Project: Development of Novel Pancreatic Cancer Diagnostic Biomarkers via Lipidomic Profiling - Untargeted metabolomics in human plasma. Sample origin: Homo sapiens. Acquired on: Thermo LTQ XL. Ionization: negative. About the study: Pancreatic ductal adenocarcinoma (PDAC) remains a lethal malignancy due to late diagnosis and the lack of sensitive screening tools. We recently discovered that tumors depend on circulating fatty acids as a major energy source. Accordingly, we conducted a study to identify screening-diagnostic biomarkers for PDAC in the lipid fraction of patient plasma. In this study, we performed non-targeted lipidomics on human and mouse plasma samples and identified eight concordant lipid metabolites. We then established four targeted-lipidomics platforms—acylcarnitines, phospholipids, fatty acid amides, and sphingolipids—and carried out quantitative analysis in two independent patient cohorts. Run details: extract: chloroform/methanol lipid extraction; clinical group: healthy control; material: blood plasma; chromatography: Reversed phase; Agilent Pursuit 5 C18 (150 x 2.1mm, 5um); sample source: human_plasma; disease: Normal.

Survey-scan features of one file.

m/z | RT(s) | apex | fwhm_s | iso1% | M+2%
131.1 | 609 | 2.2e4 | 60 | - | -
181.0 | 611 | 9.4e4 | 37 | - | -
103.0 | 611 | 5.7e4 | 17 | - | -
130.0 | 611 | 4.2e4 | 21 | - | -
145.1 | 611 | 3.5e4 | 68 | - | -
229.2 | 611 | 2.9e4 | 60 | - | -
157.0 | 611 | 2.9e4 | 57 | - | -
138.0 | 611 | 2.4e4 | 69 | - | -
243.2 | 611 | 2.3e4 | 37 | - | -
257.2 | 611 | 2.1e4 | 23 | - | -
187.1 | 613 | 3.7e4 | 8 | - | -
293.2 | 613 | 2.0e4 | 30 | - | -
175.0 | 615 | 3.7e4 | 24 | - | -
159.0 | 620 | 8.2e4 | 12 | - | -
678.6 | 620 | 1.6e4 | 9 | - | -
831.7 | 621 | 7.8e4 | 20 | 50 | -
115.1 | 631 | 1.1e4 | 12 | - | -
857.7 | 632 | 9.3e4 | 38 | 55 | 17
159.1 | 639 | 2.1e4 | 20 | - | -
131.1 | 642 | 1.6e4 | 18 | - | -
229.2 | 642 | 1.5e4 | 25 | - | -
215.2 | 644 | 1.4e4 | 6 | - | -
138.0 | 650 | 1.9e4 | 22 | - | -
239.1 | 651 | 1.8e4 | 40 | - | -
157.0 | 652 | 1.7e4 | 15 | - | -
666.6 | 654 | 1.2e5 | 13 | 45 | -
656.6 | 655 | 2.5e4 | 11 | - | -
692.6 | 657 | 1.1e5 | 14 | 51 | -
682.6 | 659 | 2.9e4 | 9 | - | -
130.0 | 671 | 4.8e4 | 19 | - | -
159.1 | 672 | 2.7e4 | 45 | - | -
227.0 | 673 | 2.3e4 | 17 | - | -
243.0 | 673 | 2.0e4 | 13 | - | -
316.9 | 673 | 2.8e4 | 22 | - | -
201.1 | 673 | 2.6e4 | 50 | - | -
229.2 | 673 | 2.5e4 | 34 | - | -
238.9 | 673 | 1.9e4 | 12 | - | -
187.1 | 674 | 3.5e4 | 67 | - | -
682.6 | 676 | 2.1e4 | 6 | - | -
693.6 | 680 | 3.0e4 | 13 | - | -
91.0 | 683 | 2.5e4 | 11 | - | -
111.0 | 683 | 2.0e4 | 9 | - | -
845.7 | 686 | 7.5e4 | 17 | - | -
846.7 | 689 | 3.5e4 | 17 | - | -
706.6 | 691 | 2.0e4 | 5 | - | -
680.6 | 691 | 1.9e4 | 7 | - | -
229.2 | 707 | 2.2e4 | 10 | - | -
680.6 | 718 | 6.7e4 | 14 | 44 | -
670.6 | 718 | 3.9e4 | 13 | - | -
103.0 | 719 | 8.5e4 | 45 | - | -
242.9 | 719 | 3.1e4 | 46 | - | -
105.0 | 719 | 2.9e4 | 41 | - | -
249.0 | 722 | 1.3e5 | 47 | - | -
181.0 | 722 | 1.3e5 | 54 | - | -
130.0 | 722 | 8.1e4 | 45 | - | -
175.0 | 722 | 6.5e4 | 54 | - | -
316.9 | 722 | 4.5e4 | 46 | - | -
238.9 | 722 | 3.7e4 | 46 | - | -
227.0 | 722 | 3.7e4 | 47 | - | -
157.0 | 730 | 3.3e4 | 59 | - | -
170.9 | 730 | 2.4e4 | 34 | - | -
201.1 | 740 | 3.3e4 | 26 | - | -
159.1 | 740 | 3.1e4 | 37 | - | -
145.1 | 740 | 2.9e4 | 144 | - | -
138.0 | 740 | 2.4e4 | 35 | - | -
257.2 | 740 | 2.1e4 | 8 | - | -
173.1 | 741 | 7.1e4 | 61 | - | -
187.1 | 741 | 4.2e4 | 33 | - | -
229.2 | 741 | 2.9e4 | 25 | - | -
243.2 | 741 | 2.3e4 | 18 | - | -
215.2 | 742 | 2.2e4 | 20 | - | -
131.1 | 746 | 1.8e4 | 3 | - | -
129.0 | 749 | 1.5e4 | 8 | - | -
859.7 | 751 | 1.1e5 | 19 | 50 | 14
694.6 | 757 | 2.9e4 | 13 | - | -
131.1 | 762 | 1.8e4 | 7 | - | -
215.2 | 766 | 2.3e4 | 15 | - | -
257.2 | 767 | 1.9e4 | 9 | - | -
105.0 | 774 | 3.4e4 | 12 | - | -
157.0 | 774 | 2.5e4 | 24 | - | -
170.9 | 774 | 2.3e4 | 9 | - | -
694.6 | 786 | 2.2e5 | 17 | 47 | -
684.6 | 786 | 1.5e5 | 19 | 42 | 25
711.6 | 786 | 5.7e4 | 17 | - | -
306.9 | 798 | 2.8e4 | 20 | - | -
344.0 | 798 | 2.4e4 | 5 | - | -
187.1 | 807 | 4.2e4 | 228 | - | -
201.1 | 807 | 3.1e4 | 201 | - | -
229.2 | 807 | 2.9e4 | 25 | - | -
157.0 | 807 | 2.6e4 | 66 | - | -
145.1 | 815 | 2.8e4 | 76 | - | -
708.6 | 830 | 2.5e4 | 6 | - | -
119.9 | 850 | 2.2e4 | 14 | - | -
229.2 | 864 | 2.3e4 | 20 | - | -
119.9 | 871 | 2.9e4 | 14 | - | -
229.2 | 886 | 2.1e4 | 17 | - | -
119.9 | 894 | 2.5e4 | 9 | - | -
139.0 | 894 | 2.5e4 | 15 | - | -
229.2 | 904 | 2.2e4 | 12 | - | -
384.9 | 908 | 2.5e4 | 9 | - | -
119.9 | 923 | 3.1e4 | 48 | - | -
139.0 | 923 | 2.5e4 | 9 | - | -
119.9 | 962 | 2.6e4 | 8 | - | -
130.9 | 981 | 3.8e4 | 166 | - | -
384.9 | 981 | 2.6e4 | 9 | - | -
139.0 | 982 | 2.4e4 | 8 | - | -
201.1 | 1008 | 2.6e4 | 5 | - | -
139.0 | 1018 | 4.2e4 | 39 | - | -
228.9 | 1022 | 2.7e4 | 12 | - | -
147.0 | 1026 | 1.2e5 | 29 | - | -
119.9 | 1027 | 6.4e4 | 34 | - | -
170.9 | 1040 | 6.1e4 | 43 | - | -
238.9 | 1041 | 1.2e5 | 29 | - | -
306.9 | 1042 | 6.5e4 | 19 | - | -
249.0 | 1045 | 3.6e5 | 14 | - | -
384.9 | 1045 | 5.9e4 | 11 | - | -
316.9 | 1046 | 1.7e5 | 12 | - | -
362.9 | 1046 | 8.2e4 | 8 | - | -
105.0 | 1047 | 7.3e4 | 31 | - | -
378.9 | 1047 | 6.3e4 | 8 | - | -
227.0 | 1050 | 3.2e5 | 12 | - | -
295.0 | 1050 | 1.3e5 | 13 | - | -
216.9 | 1050 | 8.7e4 | 10 | - | -
159.0 | 1052 | 6.1e5 | 9 | 12 | 16
288.9 | 1052 | 2.1e5 | 5 | - | -
148.9 | 1052 | 1.3e5 | 7 | - | -
273.0 | 1052 | 1.2e5 | 5 | - | -
304.9 | 1052 | 1.1e5 | 7 | - | -
166.9 | 1054 | 5.7e4 | 10 | - | -
191.9 | 1055 | 7.9e4 | 18 | - | -
91.0 | 1064 | 3.6e5 | 4 | - | -
344.0 | 1064 | 9.3e4 | 52 | - | -
147.0 | 1074 | 1.7e5 | 56 | - | -
119.9 | 1074 | 1.3e5 | 44 | - | -
97.0 | 1074 | 7.8e4 | 46 | - | -
205.0 | 1074 | 6.1e4 | 50 | - | -
91.0 | 1074 | 5.3e5 | 4 | - | -
316.9 | 1083 | 5.0e4 | 4 | - | -
91.0 | 1092 | 6.1e5 | 4 | - | -
91.0 | 1102 | 6.9e5 | 3 | - | -
91.0 | 1108 | 3.4e5 | 2 | - | -
91.0 | 1111 | 9.3e5 | 4 | - | -
119.9 | 1130 | 5.6e4 | 2 | - | -
91.0 | 1145 | 1.4e6 | 3 | - | -
89.0 | 1145 | 1.1e5 | 35 | - | -
173.1 | 1149 | 5.8e4 | 14 | - | -
91.0 | 1161 | 1.1e6 | 2 | - | -
173.1 | 1161 | 8.3e4 | 16 | - | -
205.0 | 1161 | 7.7e4 | 14 | - | -
91.0 | 1164 | 5.0e5 | 3 | - | -
91.0 | 1183 | 1.3e6 | 4 | - | -
205.0 | 1187 | 5.2e4 | 8 | - | -
157.0 | 1195 | 5.4e4 | 21 | - | -
